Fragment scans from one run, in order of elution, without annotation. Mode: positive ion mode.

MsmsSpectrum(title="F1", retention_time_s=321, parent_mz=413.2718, data=[(143.9966, 567), (147.1180, 525), (148.0779, 415), (184.0694, 517), (189.0180, 618), (204.9314, 559), (242.9032, 559), (251.9247, 381), (256.8908, 390), (274.9011, 601), (282.8740, 398), (292.9061, 432), (295.8426, 432), (304.8200, 542), (308.9164, 364), (313.8294, 491), (313.9211, 423), (314.8492, 372), (315.8493, 398), (316.8506, 999), (318.8553, 804), (319.8658, 423), (327.8849, 525), (331.0385, 372), (332.8696, 863), (334.8651, 483), (343.2505, 432), (350.8841, 390), (352.8849, 618), (354.8809, 466), (356.4234, 423), (368.8932, 804), (370.8937, 880), (388.8990, 474), (390.8914, 660), (397.9108, 415)])

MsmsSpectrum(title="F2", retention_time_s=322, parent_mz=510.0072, data=[(237.2203, 569), (242.0757, 697), (257.1478, 581), (284.1206, 627), (340.8249, 801), (340.8984, 859), (354.8921, 569), (369.8483, 941), (370.8957, 709), (371.8719, 674), (373.8779, 604), (376.8276, 767), (387.9498, 453), (388.8905, 720), (392.0964, 534), (398.2800, 825), (398.8561, 720), (400.3640, 616), (406.8129, 755), (409.1605, 755), (414.1716, 685), (419.3477, 558), (420.8161, 511), (424.8577, 767), (432.8648, 581), (435.0064, 453), (438.8336, 569), (444.8240, 569), (444.8618, 837), (446.8831, 651), (448.8669, 801), (455.8297, 999), (468.3257, 523), (471.2028, 558), (472.2921, 813), (481.8159, 500)])

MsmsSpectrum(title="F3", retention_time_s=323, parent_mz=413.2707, data=[(140.1443, 376), (185.1159, 344), (222.9997, 376), (249.9669, 337), (252.9460, 370), (261.9120, 422), (264.8512, 357), (267.9207, 331), (268.8597, 344), (290.1570, 506), (292.9055, 629), (299.8578, 350), (301.9187, 467), (310.9316, 331), (312.0901, 357), (313.3395, 357), (314.8525, 661), (315.8670, 370), (316.8528, 298), (322.8842, 292), (326.2221, 525), (334.8602, 863), (338.8694, 298), (350.8835, 642), (351.8767, 357), (352.8777, 474), (352.9041, 370), (357.3107, 298), (358.8925, 324), (361.3662, 292), (363.3590, 460), (368.8956, 578), (369.8858, 337), (370.8889, 999), (371.8872, 584), (389.8965, 337)])

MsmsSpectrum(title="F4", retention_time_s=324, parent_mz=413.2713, data=[(119.0897, 648), (149.1356, 324), (179.0762, 331), (223.1156, 338), (240.9191, 407), (242.9249, 386), (266.8468, 469), (269.9410, 441), (275.9149, 386), (284.8557, 379), (292.9124, 407), (293.8742, 344), (294.9088, 386), (297.9001, 372), (300.9063, 379), (301.1480, 599), (313.2176, 386), (314.8637, 613), (316.8617, 351), (318.8522, 386), (318.8771, 400), (325.9274, 331), (329.9261, 427), (334.8603, 351), (337.8700, 386), (343.8640, 386), (350.8848, 400), (352.8745, 999), (360.8595, 338), (368.8901, 331), (369.8914, 358), (374.8599, 324), (380.8833, 462), (388.8912, 331), (399.3492, 344), (411.1314, 400)])

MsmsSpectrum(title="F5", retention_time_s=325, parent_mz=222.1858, data=[(118.9551, 306), (122.9494, 247), (134.9432, 677), (135.0043, 263), (136.9421, 226), (137.9571, 365), (140.9588, 145), (141.0032, 295), (144.9295, 290), (150.9420, 107), (152.9577, 500), (154.8993, 183), (158.9720, 999), (161.9580, 317), (162.0087, 263), (162.9371, 317), (164.9834, 274), (165.0243, 156), (170.9673, 687), (176.9818, 419), (179.0016, 295), (180.0576, 242), (180.9506, 467), (181.9452, 70), (188.9180, 301), (192.1485, 150), (194.9936, 263), (198.0051, 43), (198.9566, 365), (200.0008, 279), (200.9565, 215), (211.9390, 226), (212.9194, 414), (214.9250, 220)])

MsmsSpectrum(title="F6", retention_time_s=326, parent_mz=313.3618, data=[(120.9977, 64), (140.9229, 78), (156.8972, 81), (163.0413, 53), (174.9061, 85), (184.9372, 79), (186.9046, 61), (186.9264, 72), (196.2141, 83), (196.9117, 65), (201.9197, 57), (202.8937, 55), (214.9206, 60), (215.8918, 82), (221.9162, 78), (232.9484, 90), (242.9280, 137), (248.9202, 98), (252.9218, 66), (258.9028, 57), (260.9081, 94), (260.9332, 90), (264.9160, 55), (264.9646, 55), (270.9228, 60), (272.8918, 56), (276.9148, 85), (288.8939, 73), (290.9067, 107), (294.9298, 66), (295.0763, 55), (295.7433, 61), (296.3331, 999), (296.9121, 61), (297.3364, 384), (298.3380, 98)])

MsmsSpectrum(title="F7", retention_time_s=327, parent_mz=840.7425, data=[(103.0546, 401), (132.1064, 394), (135.0043, 348), (222.1920, 394), (251.1273, 447), (261.1267, 318), (277.1295, 507), (279.1308, 560), (280.1156, 371), (408.1658, 999), (417.7109, 356), (509.2081, 598), (525.2494, 340), (585.3311, 340), (629.7721, 424), (643.9955, 318), (656.2960, 613), (657.3008, 348), (665.8442, 416), (676.3616, 333), (679.4292, 318), (686.7552, 439), (694.7399, 386), (697.5176, 340), (718.1938, 401), (719.7039, 500), (721.6914, 340), (730.6745, 386), (736.1666, 424), (747.6314, 454), (755.3458, 507), (756.8452, 447), (772.3195, 560), (780.4266, 553), (784.6354, 469), (824.4064, 348)])

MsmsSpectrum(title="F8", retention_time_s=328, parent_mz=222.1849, data=[(97.9927, 186), (101.9515, 240), (116.9342, 306), (116.9514, 191), (120.9539, 273), (122.9482, 300), (122.9693, 224), (126.9358, 382), (134.9472, 295), (138.9664, 535), (140.9637, 611), (142.9620, 311), (144.0061, 246), (151.9511, 300), (152.9514, 699), (154.0311, 295), (154.9514, 295), (156.9724, 284), (157.0169, 333), (158.9740, 999), (159.9708, 202), (164.9246, 257), (176.9825, 197), (177.0234, 262), (180.9399, 246), (182.9048, 218), (182.9398, 240), (191.9444, 442), (192.9577, 284), (195.2313, 158), (195.9159, 180), (198.9556, 224), (199.0707, 186), (209.0027, 426), (209.9475, 349)])

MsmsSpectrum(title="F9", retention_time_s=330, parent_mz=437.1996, data=[(226.9129, 122), (256.8925, 118), (259.0950, 163), (262.8921, 118), (280.8826, 118), (280.9426, 93), (281.0661, 120), (291.8987, 87), (300.8925, 110), (302.1781, 125), (303.1242, 222), (304.1324, 91), (306.9433, 97), (312.3223, 135), (312.8782, 125), (313.1986, 93), (315.8811, 93), (317.8686, 116), (324.9186, 127), (324.9724, 125), (327.8849, 87), (342.8745, 99), (345.2260, 108), (350.8844, 108), (352.2240, 196), (356.2093, 97), (363.0176, 99), (369.4006, 97), (375.8757, 116), (377.8598, 112), (378.8779, 89), (384.8827, 89), (394.8400, 112), (396.0352, 127), (435.2763, 97), (437.1938, 999)])

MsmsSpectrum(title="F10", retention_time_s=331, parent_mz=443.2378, data=[(202.1092, 148), (212.9165, 159), (257.0775, 148), (260.8920, 162), (262.9211, 233), (271.8900, 222), (272.9083, 162), (273.8461, 162), (274.9340, 219), (278.9082, 173), (291.8987, 148), (292.8788, 236), (295.1960, 173), (300.8960, 166), (327.9246, 201), (336.8903, 265), (342.8340, 155), (344.8637, 219), (347.3925, 212), (357.2468, 233), (359.2470, 184), (359.2847, 265), (360.9615, 162), (361.8696, 201), (362.8698, 236), (377.8830, 191), (380.8173, 166), (383.2018, 173), (392.1988, 187), (409.1967, 187), (411.8419, 201), (413.8355, 254), (415.6675, 166), (425.2368, 162), (433.8284, 191), (443.2418, 999)])

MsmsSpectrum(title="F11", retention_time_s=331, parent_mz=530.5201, data=[(153.0078, 503), (249.1589, 363), (306.9886, 380), (312.9146, 578), (339.0783, 454), (339.8813, 603), (346.9142, 388), (368.9838, 479), (382.8473, 355), (398.1371, 528), (406.8611, 619), (408.8546, 462), (421.8456, 454), (423.4904, 660), (424.4944, 396), (430.8448, 429), (434.8529, 446), (442.4891, 479), (448.3400, 446), (458.4339, 487), (459.3803, 471), (464.8178, 396), (468.2611, 561), (468.8556, 462), (475.3635, 495), (480.4669, 429), (484.3179, 462), (486.7605, 627), (489.5130, 495), (498.4949, 999), (499.8174, 405), (506.1599, 363), (509.9954, 363), (519.0056, 495), (528.0765, 388), (528.8314, 396)])

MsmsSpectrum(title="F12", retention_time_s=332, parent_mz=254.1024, data=[(96.9964, 365), (111.9820, 423), (133.0746, 591), (135.0796, 387), (136.0446, 503), (136.9258, 379), (140.9158, 751), (145.9063, 438), (147.1182, 759), (155.0257, 518), (158.9241, 460), (164.0517, 460), (170.0085, 430), (172.9568, 401), (173.0947, 467), (176.9387, 394), (186.9209, 452), (191.9444, 416), (192.9363, 394), (194.9338, 598), (198.9304, 394), (200.9247, 795), (201.9367, 430), (203.9184, 518), (207.0766, 518), (214.9228, 999), (216.9323, 503), (217.9242, 365), (217.9454, 510), (221.9251, 401), (227.9724, 467), (232.9696, 401), (236.9387, 467), (237.9934, 365), (248.9359, 452), (248.9835, 387)])

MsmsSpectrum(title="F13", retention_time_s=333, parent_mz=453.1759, data=[(137.1332, 446), (145.0613, 526), (180.1404, 642), (203.9184, 437), (226.9519, 437), (274.8944, 428), (283.7953, 562), (300.9029, 419), (302.8566, 384), (310.9154, 758), (314.8386, 392), (323.2280, 553), (323.8827, 544), (325.9490, 392), (327.8993, 508), (329.8953, 553), (332.8369, 767), (336.8976, 669), (341.2439, 419), (345.1003, 669), (347.8898, 490), (352.8742, 419), (357.8677, 642), (358.0108, 794), (358.9264, 437), (365.8823, 500), (368.8768, 437), (372.8550, 392), (372.8935, 410), (382.8684, 571), (386.8296, 535), (403.0085, 464), (409.1883, 722), (410.1880, 999), (413.2649, 758), (442.2631, 490)])

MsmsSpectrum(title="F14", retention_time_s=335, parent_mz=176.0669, data=[(97.9887, 151), (98.9564, 335), (105.9578, 289), (107.9687, 361), (108.0804, 348), (113.9683, 302), (114.9861, 335), (116.9312, 394), (117.0031, 145), (121.0297, 861), (122.9472, 230), (123.1238, 394), (132.9771, 374), (133.0066, 289), (134.0141, 289), (134.8980, 164), (134.9456, 572), (134.9984, 447), (138.9529, 394), (139.9606, 276), (140.9571, 368), (141.9596, 263), (143.9942, 519), (147.0021, 420), (149.0628, 348), (150.0167, 460), (151.0888, 401), (152.9537, 322), (156.9646, 999), (158.9909, 322), (160.1144, 381), (161.0955, 250), (172.9638, 177), (174.0859, 223)])

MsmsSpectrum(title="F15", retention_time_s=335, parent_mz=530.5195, data=[(107.9687, 398), (166.0896, 503), (269.0882, 382), (328.9778, 471), (335.1174, 414), (344.8600, 382), (366.8804, 406), (367.1511, 414), (377.3918, 528), (397.3750, 430), (398.8681, 463), (405.3812, 560), (406.8450, 601), (412.4278, 366), (413.8112, 422), (414.9010, 366), (415.4565, 641), (416.8369, 471), (434.8612, 422), (437.1914, 999), (438.2044, 382), (444.8240, 528), (445.8488, 374), (448.3316, 520), (451.5060, 585), (452.8688, 650), (461.1608, 463), (473.0060, 593), (478.8412, 503), (485.0233, 374), (486.8747, 374), (504.3705, 666), (506.8183, 495), (507.4906, 366), (517.1846, 487), (519.0117, 455)])

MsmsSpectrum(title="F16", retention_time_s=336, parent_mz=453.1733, data=[(157.0144, 320), (221.9637, 350), (236.1028, 477), (237.0732, 388), (248.9202, 336), (276.9275, 380), (283.1285, 544), (295.1960, 440), (309.0984, 358), (309.1718, 418), (316.8546, 500), (318.8522, 440), (323.8898, 485), (324.2266, 320), (332.8551, 552), (334.8515, 477), (335.8647, 373), (338.8694, 336), (339.8557, 500), (350.8665, 597), (351.8655, 403), (352.8733, 663), (355.9164, 418), (359.8734, 410), (370.8900, 760), (372.8734, 425), (377.8830, 485), (381.8861, 492), (382.8395, 343), (398.3436, 350), (402.8447, 626), (413.2831, 462), (431.8492, 365), (433.8201, 365), (440.8078, 470), (453.1718, 999)])

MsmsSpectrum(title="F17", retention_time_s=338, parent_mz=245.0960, data=[(91.0571, 298), (97.9927, 230), (98.9768, 679), (107.0874, 618), (108.0887, 326), (111.0740, 247), (114.0342, 432), (119.0882, 612), (124.9925, 370), (130.9788, 309), (130.9971, 264), (132.0081, 393), (134.0741, 241), (134.9419, 253), (135.0812, 999), (140.0359, 432), (140.9830, 337), (141.0339, 359), (159.0032, 253), (166.9294, 236), (169.0574, 365), (176.9334, 303), (182.9291, 460), (184.9697, 258), (185.0076, 326), (187.9045, 230), (191.0423, 387), (194.9049, 270), (213.9458, 247), (214.9484, 668), (218.9408, 303), (221.9073, 292), (221.9296, 320), (226.2150, 264), (229.9721, 337), (239.9316, 438)])

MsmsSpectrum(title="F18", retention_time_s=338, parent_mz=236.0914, data=[(94.9861, 431), (107.0887, 579), (109.0737, 378), (119.0832, 290), (126.1030, 290), (130.9993, 378), (134.0349, 378), (135.0830, 999), (136.9934, 360), (139.0744, 272), (140.9890, 296), (141.0387, 337), (154.9613, 278), (161.0677, 479), (170.0188, 325), (170.9803, 325), (172.0699, 343), (173.9310, 408), (178.9058, 278), (182.9344, 355), (184.9117, 266), (186.1300, 325), (189.9369, 325), (191.0219, 337), (191.9416, 360), (192.9572, 313), (193.9501, 290), (194.9116, 272), (198.9289, 313), (200.9283, 272), (200.9481, 467), (204.9086, 307), (210.1090, 367), (212.9485, 301), (222.9284, 455), (232.9332, 367)])

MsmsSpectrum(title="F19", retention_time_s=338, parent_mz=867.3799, data=[(129.0726, 133), (185.0888, 117), (187.1114, 144), (226.8560, 53), (281.1461, 173), (294.9088, 133), (335.9194, 128), (339.3642, 104), (385.2186, 149), (438.2001, 167), (453.1724, 999), (454.1741, 181), (455.1828, 271), (455.2691, 74), (456.1060, 50), (527.1622, 96), (553.3423, 45), (558.8145, 133), (566.3198, 120), (580.7515, 85), (605.1555, 138), (669.2534, 125), (690.4817, 98), (691.6274, 64), (705.7571, 117), (708.7210, 96), (714.7578, 40), (721.7609, 72), (728.9594, 50), (739.1341, 112), (739.6698, 122), (756.7466, 85), (769.0873, 114), (774.4558, 149), (789.6552, 88), (830.9622, 104)])

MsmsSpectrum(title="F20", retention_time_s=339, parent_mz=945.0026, data=[(126.0494, 365), (136.0562, 383), (138.0600, 305), (188.1064, 209), (204.0861, 592), (256.1753, 203), (279.1010, 227), (304.1463, 371), (376.2329, 305), (388.8637, 425), (391.2299, 335), (447.2745, 191), (454.3438, 143), (566.3198, 90), (578.2889, 341), (582.3929, 167), (640.7623, 203), (648.0929, 174), (648.4831, 143), (666.0342, 281), (670.4792, 263), (756.6755, 221), (757.1683, 239), (792.7788, 179), (800.6714, 209), (810.6416, 371), (826.1559, 90), (836.9969, 191), (849.6190, 138), (856.6876, 215), (864.6572, 245), (879.0425, 269), (887.8267, 102), (896.0170, 120), (929.6456, 120), (945.0143, 999)])

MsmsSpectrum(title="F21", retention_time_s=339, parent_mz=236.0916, data=[(99.9892, 663), (105.0705, 463), (110.9776, 554), (122.0991, 581), (123.0863, 563), (131.0039, 699), (134.9478, 390), (135.0856, 836), (142.9239, 372), (149.9851, 636), (152.9537, 999), (155.0282, 554), (157.0293, 454), (161.0626, 418), (163.0311, 500), (164.9246, 645), (172.9351, 363), (174.9009, 763), (182.8941, 381), (183.9507, 726), (194.9588, 545), (198.9360, 463), (199.9196, 636), (200.9333, 454), (200.9575, 572), (201.9508, 509), (202.9476, 636), (209.0430, 509), (210.9580, 363), (210.9869, 481), (212.9659, 463), (216.9369, 509), (218.9349, 436), (223.9487, 563), (227.0898, 400), (231.0598, 481)])

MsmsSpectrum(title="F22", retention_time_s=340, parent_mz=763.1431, data=[(136.0771, 264), (187.1441, 834), (195.0645, 392), (200.1420, 294), (215.1385, 576), (216.1405, 300), (218.8495, 196), (268.1619, 264), (281.1528, 306), (284.7717, 208), (343.2035, 999), (346.2029, 392), (380.1962, 251), (397.2877, 319), (437.2050, 264), (438.2001, 215), (440.2648, 233), (498.9902, 251), (566.7130, 337), (577.7578, 300), (587.2731, 374), (590.1414, 368), (608.8378, 411), (620.2838, 239), (633.8942, 233), (634.7112, 325), (638.7739, 270), (644.5259, 545), (653.2151, 233), (659.7829, 257), (664.9561, 264), (682.4101, 221), (687.0137, 343), (687.3684, 239), (699.1269, 276), (761.4842, 380)])

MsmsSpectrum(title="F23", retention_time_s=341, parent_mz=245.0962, data=[(96.0227, 483), (97.9907, 437), (98.9802, 384), (107.0888, 867), (110.9731, 390), (112.0452, 284), (115.9635, 417), (116.9880, 509), (134.0349, 509), (135.0825, 999), (136.9934, 344), (140.9883, 351), (159.9985, 278), (175.0351, 384), (180.0068, 463), (183.9561, 370), (189.1232, 351), (191.0356, 331), (191.9472, 410), (195.9494, 370), (196.2113, 304), (198.0948, 397), (199.9337, 384), (201.9424, 351), (216.0498, 423), (216.8872, 397), (221.9255, 457), (226.9099, 324), (228.9290, 351), (230.9390, 344), (231.0175, 417), (231.9380, 390), (231.9653, 410), (233.0517, 430), (238.1561, 351), (239.9347, 463)])

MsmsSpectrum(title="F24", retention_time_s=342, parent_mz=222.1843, data=[(97.0375, 333), (101.9886, 294), (116.9348, 304), (120.9576, 309), (122.9486, 787), (124.9436, 285), (134.9464, 999), (135.9448, 232), (136.0794, 183), (137.9664, 256), (138.9688, 425), (140.9585, 400), (142.9667, 400), (152.9572, 246), (156.9271, 299), (158.9722, 676), (159.9709, 246), (163.9650, 362), (164.9834, 270), (168.9713, 444), (170.9647, 198), (170.9934, 130), (172.9665, 294), (173.9284, 333), (174.9888, 290), (176.9863, 854), (178.9910, 323), (180.9078, 174), (181.0738, 241), (182.8995, 212), (182.9398, 246), (185.0590, 164), (190.9064, 164), (192.9577, 270), (194.9913, 270), (200.9483, 285)])

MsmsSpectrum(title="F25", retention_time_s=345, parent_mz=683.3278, data=[(107.9749, 422), (110.0779, 309), (129.0726, 455), (135.0020, 593), (170.0603, 366), (205.1252, 154), (269.1307, 317), (271.1784, 455), (272.1822, 260), (343.8517, 366), (437.2076, 276), (438.1949, 999), (505.7883, 284), (511.1376, 398), (522.7620, 398), (535.0832, 219), (536.4882, 235), (539.9695, 162), (540.7698, 268), (540.8022, 341), (542.5438, 171), (545.3148, 341), (557.8599, 471), (574.7671, 211), (576.3522, 406), (576.7776, 276), (584.8160, 439), (587.4130, 325), (592.7211, 195), (596.3363, 309), (618.7730, 179), (620.7350, 211), (622.1539, 333), (635.1174, 268), (643.7532, 325), (683.3253, 357)])

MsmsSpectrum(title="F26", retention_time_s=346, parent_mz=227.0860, data=[(97.9912, 999), (98.9703, 395), (101.0581, 48), (107.0834, 370), (118.9442, 306), (125.9846, 354), (132.9496, 354), (133.0689, 354), (134.9419, 653), (136.0887, 564), (136.9561, 346), (138.9641, 588), (142.9548, 161), (144.0043, 395), (151.0080, 483), (157.0518, 330), (158.9706, 354), (158.9932, 387), (160.0439, 612), (160.9667, 282), (164.9272, 306), (165.0678, 338), (166.9628, 435), (167.1351, 508), (169.0549, 491), (173.1000, 298), (174.9794, 370), (182.9425, 419), (184.1046, 508), (184.9711, 395), (191.9472, 588), (196.9703, 354), (200.9466, 572), (202.9419, 580), (212.1303, 234), (213.0879, 322)])

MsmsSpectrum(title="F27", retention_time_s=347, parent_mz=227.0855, data=[(96.0110, 218), (97.9946, 272), (107.0859, 999), (110.9747, 331), (123.0422, 236), (123.9467, 254), (131.0039, 436), (132.9955, 218), (135.0820, 250), (136.9910, 313), (138.9359, 263), (144.0061, 263), (146.0505, 300), (146.9949, 236), (147.9374, 218), (156.0135, 254), (156.9246, 263), (162.9397, 272), (163.0489, 263), (163.9370, 227), (166.9653, 218), (169.0497, 245), (171.1001, 227), (173.9310, 268), (178.0629, 254), (180.9533, 281), (182.9371, 300), (184.9534, 236), (184.9732, 291), (185.0211, 259), (189.0055, 218), (191.9500, 318), (203.9383, 300), (205.9212, 268), (211.0881, 250), (223.0353, 218)])

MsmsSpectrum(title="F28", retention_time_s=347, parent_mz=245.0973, data=[(96.0266, 208), (98.9773, 154), (107.0852, 191), (107.9666, 151), (114.9541, 181), (119.0919, 164), (123.0289, 188), (135.0827, 999), (137.0143, 198), (140.9867, 164), (142.0520, 181), (155.9265, 225), (156.0433, 161), (169.0497, 288), (170.0110, 215), (170.0656, 198), (176.9016, 164), (179.0069, 225), (184.0775, 235), (191.9472, 181), (192.0023, 171), (193.0406, 198), (193.9487, 205), (203.0242, 208), (204.9114, 168), (206.9993, 154), (209.9302, 191), (212.9387, 201), (213.9167, 241), (221.9311, 194), (224.9399, 168), (230.9348, 241), (231.9380, 184), (233.0365, 181), (233.0638, 211), (239.9316, 151)])

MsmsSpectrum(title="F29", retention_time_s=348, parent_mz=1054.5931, data=[(129.0500, 389), (296.1268, 412), (358.1732, 999), (359.0697, 168), (359.1687, 923), (437.2002, 724), (471.2546, 420), (512.2631, 297), (526.3173, 336), (775.6803, 412), (855.8024, 359), (901.1774, 183), (901.5837, 442), (902.3009, 320), (912.7208, 297), (917.6999, 221), (944.0124, 587), (958.5812, 198), (959.9619, 198), (976.6517, 397), (986.2157, 336), (987.5286, 244), (991.9677, 282), (1002.6143, 221), (1017.6112, 252), (1023.9443, 114)])

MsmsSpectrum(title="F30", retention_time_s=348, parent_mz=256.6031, data=[(98.9734, 513), (101.9524, 378), (107.0852, 722), (111.0803, 371), (115.9999, 419), (119.0882, 520), (124.9915, 385), (129.9945, 466), (135.0798, 999), (136.0910, 412), (156.0408, 412), (157.9860, 351), (158.9304, 493), (160.0011, 378), (160.9919, 459), (165.0064, 385), (169.0549, 756), (173.9415, 466), (176.9202, 391), (183.9453, 412), (185.0184, 351), (190.9449, 351), (191.9417, 391), (206.0611, 385), (207.0115, 364), (216.9326, 412), (218.9408, 587), (218.9997, 351), (221.9281, 446), (222.0022, 493), (222.9296, 425), (232.9318, 385), (234.9439, 607), (235.9408, 412), (236.9538, 439), (240.9438, 364)])

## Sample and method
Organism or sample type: Homo sapiens
Instrument: maXis
Sample: method: Bruker maXis qTOF, positive mode, LC-MS/MS; extract: ethyl acetate then methanol; clinical group: cystic fibrosis; material: sputum
Title: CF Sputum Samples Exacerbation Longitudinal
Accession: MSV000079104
